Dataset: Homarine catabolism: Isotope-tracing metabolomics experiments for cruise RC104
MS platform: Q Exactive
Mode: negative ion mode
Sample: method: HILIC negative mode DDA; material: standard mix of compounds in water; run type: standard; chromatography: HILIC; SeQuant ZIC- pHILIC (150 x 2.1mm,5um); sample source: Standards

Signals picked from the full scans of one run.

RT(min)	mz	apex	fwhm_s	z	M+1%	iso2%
18.03	214.081	1.3e5	19	-	-	-
18.06	61.995	1.9e6	117	-	-	-
18.06	61.000	1.4e5	10	-	-	-
18.06	121.051	7.3e4	8	-	-	-
18.13	61.017	9.0e4	10	-	-	-
18.13	141.000	8.1e4	132	-	-	-
18.17	214.081	1.2e5	11	-	-	-
18.21	61.017	1.6e5	9	-	-	-
18.25	61.987	8.5e5	14	-	-	-
18.27	214.080	1.1e5	20	-	-	-
18.31	61.001	1.1e5	14	-	-	-
18.35	76.990	4.7e5	266	-	-	-
18.43	61.017	1.3e5	11	-	-	-
18.46	61.001	1.2e5	8	-	-	-
18.46	97.039	7.4e4	50	-	-	-
18.48	131.035	9.3e4	13	-	-	-
18.48	121.051	7.0e4	19	-	-	-
18.59	214.081	1.2e5	19	-	-	-
18.61	61.995	1.5e6	5	-	-	-
18.61	121.051	8.4e4	12	-	-	-
18.63	61.001	1.1e5	31	-	-	-
18.65	61.115	1.1e5	12	-	-	-
18.67	61.987	8.5e5	15	-	-	-
18.76	61.987	8.5e5	10	-	-	-
18.78	214.081	1.2e5	8	-	-	-
18.84	75.993	3.9e5	87	-	-	-
18.86	121.051	8.7e4	18	-	-	-
18.90	214.081	1.2e5	26	-	-	-
18.97	94.992	2.3e5	31	-	-	-
19.01	61.987	8.4e5	10	-	-	-
19.06	121.051	9.6e4	9	-	-	-
19.06	61.017	8.0e4	14	-	-	-
19.21	61.987	8.1e5	12	-	-	-
19.23	61.000	1.2e5	13	-	-	-
19.23	214.081	1.2e5	29	-	-	-
19.23	121.051	1.1e5	14	-	-	-
19.36	61.017	1.2e5	8	-	-	-
19.44	61.017	1.1e5	11	-	-	-
19.48	214.081	1.2e5	23	-	-	-
19.57	61.995	1.7e6	5	-	-	-
19.57	61.017	1.5e5	11	-	-	-
19.63	134.035	1.3e5	33	-	-	-
19.63	121.051	1.0e5	15	-	-	-
19.63	157.051	8.9e4	14	-	-	-
19.63	90.008	7.7e4	5	-	-	-
19.63	159.067	7.3e4	25	-	-	-
19.68	61.001	1.4e5	40	-	-	-
19.74	121.051	8.6e4	8	-	-	-
19.74	66.008	7.9e4	10	-	-	-
19.78	61.987	8.2e5	17	-	-	-
19.78	214.081	1.2e5	16	-	-	-
19.80	145.051	2.2e5	33	-	-	-
19.80	131.035	1.4e5	8	-	-	-
19.80	130.040	1.3e5	15	-	-	-
19.80	118.040	1.2e5	14	-	-	-
19.80	171.067	8.9e4	13	-	-	-
19.80	147.067	8.0e4	33	-	-	-
19.80	90.008	7.8e4	5	-	-	-
19.82	122.035	2.0e5	10	-	-	-
19.82	108.019	9.5e4	6	-	-	-
19.82	111.019	6.9e4	44	-	-	-
19.82	61.017	6.9e4	14	-	-	-
19.82	138.066	6.9e4	53	-	-	-
19.89	214.080	1.2e5	25	-	-	-
19.96	61.987	8.1e5	23	-	-	-
19.97	121.051	9.5e4	6	-	-	-
20.00	61.017	1.4e5	11	-	-	-
20.00	131.035	9.6e4	9	-	-	-
20.15	61.115	9.6e4	23	-	-	-
20.15	61.017	8.4e4	9	-	-	-
20.15	121.051	8.0e4	10	-	-	-
20.16	214.081	1.2e5	25	-	-	-
20.32	131.035	1.4e5	11	-	-	-
20.32	121.051	1.1e5	14	-	-	-
20.36	61.001	1.3e5	22	-	-	-
20.38	61.987	8.0e5	12	-	-	-
20.38	61.017	1.2e5	6	-	-	-
20.42	61.017	1.0e5	24	-	-	-
20.44	61.995	1.8e6	5	1	1	-
20.48	212.055	1.0e5	63	-	-	-
20.50	61.987	7.6e5	20	-	-	-
20.50	214.081	1.2e5	18	-	-	-
20.56	101.060	8.4e4	385	-	-	-
20.60	131.035	1.2e5	17	-	-	-
20.60	121.051	1.0e5	14	-	-	-
20.67	212.094	9.0e4	17	-	-	-
20.75	61.995	1.6e6	5	-	-	-
20.82	214.081	1.1e5	7	-	-	-
20.84	61.017	1.7e5	6	-	-	-
20.94	214.081	1.2e5	14	-	-	-
20.96	61.017	2.0e5	7	-	-	-
20.99	61.987	6.9e5	16	-	-	-
20.99	131.035	1.0e5	28	-	-	-
21.05	145.051	2.0e5	12	-	-	-
21.05	121.051	1.1e5	14	-	-	-
21.07	75.993	4.0e5	109	-	-	-
21.11	61.017	1.0e5	10	-	-	-
21.15	61.987	7.1e5	12	-	-	-
21.15	61.017	9.6e4	7	-	-	-
21.15	75.007	7.9e4	144	-	-	-
21.20	214.080	1.1e5	33	-	-	-
21.28	61.987	7.5e5	20	-	-	-
21.30	75.007	7.7e4	13	-	-	-
21.32	214.081	1.2e5	33	-	-	-
21.32	141.000	7.0e4	52	-	-	-
21.34	61.000	1.2e5	48	-	-	-
21.41	74.993	2.8e6	530	-	-	-
21.41	66.008	1.1e5	22	-	-	-
21.43	61.001	1.2e5	18	-	-	-
21.48	61.017	1.8e5	10	-	-	-
21.51	131.035	1.4e5	17	-	-	-
21.53	75.007	8.5e4	9	-	-	-
21.65	94.992	3.3e5	158	-	-	-
21.65	121.051	1.3e5	40	1	7	-
21.67	111.055	1.0e5	64	-	-	-
21.69	61.987	6.7e5	16	-	-	-
21.71	94.992	3.2e5	11	-	-	-
21.71	61.017	1.7e5	15	-	-	-
21.77	75.993	3.9e5	41	-	-	-
21.81	214.080	1.1e5	20	-	-	-
21.81	61.017	1.0e5	6	-	-	-
21.88	61.017	1.0e5	4	-	-	-
21.98	214.081	1.1e5	16	-	-	-
22.03	61.987	6.2e5	14	-	-	-
22.07	61.995	1.7e6	5	-	-	-
22.09	61.017	1.2e5	14	-	-	-
22.14	61.001	1.4e5	19	-	-	-
22.20	75.007	1.1e5	40	-	-	-
22.24	131.035	1.8e5	47	-	-	-
22.24	107.043	1.4e5	41	-	-	-
22.27	61.987	6.2e5	10	-	-	-
22.29	75.993	3.5e5	16	-	-	-
22.29	150.958	6.9e4	41	-	-	-
22.35	61.987	6.3e5	3	-	-	-
22.39	61.115	1.0e5	10	-	-	-
22.50	61.017	1.4e5	5	-	-	-
22.50	214.081	1.2e5	11	-	-	-
22.53	61.001	1.3e5	22	-	-	-
22.55	61.987	6.7e5	16	-	-	-
22.59	61.000	1.2e5	5	-	-	-
22.62	61.017	2.0e5	7	-	-	-
22.64	214.079	1.2e5	65	-	-	-
22.68	131.035	1.8e5	5	-	-	-
22.74	61.017	1.9e5	12	-	-	-
22.76	75.993	4.0e5	25	-	-	-
22.83	61.987	6.4e5	9	-	-	-
22.83	61.017	1.4e5	7	-	-	-
22.88	61.001	1.3e5	6	-	-	-
22.94	61.001	1.1e5	6	-	-	-
22.97	61.987	6.5e5	12	-	-	-
23.06	131.035	2.1e5	30	-	-	-
23.06	61.017	2.0e5	10	-	-	-
23.11	61.115	1.1e5	10	-	-	-
23.15	75.007	2.3e5	47	-	-	-
23.19	61.001	1.5e5	11	-	-	-
23.23	132.056	6.8e5	66	-	-	-
23.25	107.024	5.4e5	24	-	-	-
23.25	97.039	3.8e5	25	-	-	-
23.27	132.983	1.5e6	593	-	-	-
23.27	190.974	2.6e5	598	-	-	-
23.29	192.972	1.0e5	101	-	-	-
23.29	191.975	9.4e4	416	-	-	-
23.32	61.115	1.3e5	6	-	-	-
23.37	76.003	1.2e5	17	-	-	-
23.44	81.045	5.0e5	21	-	-	-
23.46	131.035	3.1e5	27	-	-	-
23.46	186.078	7.3e4	58	-	-	-
23.47	132.056	7.3e5	6	-	-	-
23.53	61.001	1.8e5	14	-	-	-
23.53	61.017	1.4e5	10	-	-	-
23.55	61.017	2.3e5	13	-	-	-
23.65	97.003	1.4e5	12	-	-	-
23.66	153.030	1.3e5	11	-	-	-
23.75	74.023	5.7e5	22	-	-	-
23.75	61.001	1.8e5	11	-	-	-
23.75	61.017	1.1e5	11	-	-	-
23.77	145.051	6.2e5	56	-	-	-
23.81	131.035	3.8e5	16	1	9	-
23.81	61.000	1.3e5	4	-	-	-
23.92	118.040	3.9e5	78	1	7	-
23.92	122.024	1.2e5	42	-	-	-
23.93	61.017	2.0e5	8	-	-	-
23.96	131.035	3.3e5	9	1	8	-
23.96	112.984	1.5e5	322	-	-	-
23.96	106.016	9.0e4	12	-	-	-
23.98	61.001	2.2e5	13	-	-	-
23.98	61.115	1.9e5	28	-	-	-
24.00	61.987	7.2e5	9	-	-	-
24.03	74.023	1.1e6	22	-	-	-
24.03	61.017	2.1e5	11	-	-	-
24.15	112.984	1.5e5	31	-	-	-
24.17	131.035	3.0e5	8	-	-	-
24.17	106.016	9.4e4	12	-	-	-
24.21	61.001	1.6e5	15	-	-	-
24.26	61.017	3.3e5	4	-	-	-
24.29	61.017	3.1e5	9	-	-	-
24.32	61.000	2.1e5	7	-	-	-
24.32	117.029	7.5e4	26	-	-	-
24.34	145.051	5.3e5	24	-	-	-
24.34	131.035	2.9e5	8	-	-	-
